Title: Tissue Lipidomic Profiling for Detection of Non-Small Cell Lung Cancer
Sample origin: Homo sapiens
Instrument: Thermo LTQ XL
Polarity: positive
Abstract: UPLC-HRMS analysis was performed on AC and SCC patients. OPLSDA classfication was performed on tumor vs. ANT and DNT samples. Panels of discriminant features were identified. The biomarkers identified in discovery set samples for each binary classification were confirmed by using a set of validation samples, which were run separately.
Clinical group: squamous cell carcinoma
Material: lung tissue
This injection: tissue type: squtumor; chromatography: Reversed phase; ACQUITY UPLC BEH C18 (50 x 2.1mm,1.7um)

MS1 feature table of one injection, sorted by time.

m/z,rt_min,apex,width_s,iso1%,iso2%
192.9986,0.50,3.4e6,10,-,-
305.1569,0.50,3.2e6,7,-,-
114.8929,0.50,3.0e6,9,-,-
135.0028,0.50,2.8e6,10,-,-
570.3059,0.50,2.7e6,7,-,-
410.8478,0.50,2.6e6,5,-,-
176.0658,0.50,2.4e6,12,-,-
322.0548,0.50,2.4e6,9,-,-
133.0608,0.50,2.3e6,14,-,-
174.0386,0.50,2.3e6,10,-,-
208.9724,0.50,2.3e6,8,-,-
326.8866,0.50,2.2e6,7,-,-
192.9100,0.50,2.1e6,8,-,-
181.0096,0.50,2.1e6,7,-,-
136.0482,0.50,2.1e6,10,-,-
192.0145,0.50,2.1e6,9,-,-
261.1308,0.50,2.0e6,9,-,-
235.0567,0.50,2.0e6,10,-,-
303.9127,0.50,1.9e6,7,-,-
176.9998,0.50,1.9e6,8,-,-
265.0349,0.50,1.8e6,7,-,-
225.9910,0.50,1.8e6,9,-,-
246.1699,0.50,1.7e6,14,-,-
757.3610,0.50,1.7e6,9,-,-
625.2825,0.50,1.7e6,9,-,-
242.0188,0.50,1.7e6,9,-,-
191.9823,0.50,1.6e6,7,-,-
210.0500,0.50,1.6e6,8,-,-
629.3145,0.50,1.6e6,10,-,-
217.1045,0.50,1.5e6,7,-,-
669.3090,0.50,1.5e6,10,-,-
164.0293,0.50,1.4e6,7,-,-
216.0145,0.50,1.4e6,7,-,-
214.0062,0.50,1.3e6,9,-,-
274.8731,0.50,1.3e6,8,-,-
241.9649,0.50,1.3e6,7,-,-
177.0246,0.50,1.2e6,9,-,-
168.0768,0.50,1.2e6,21,-,-
342.0882,0.50,1.1e6,10,-,-
581.2567,0.50,1.1e6,7,-,-
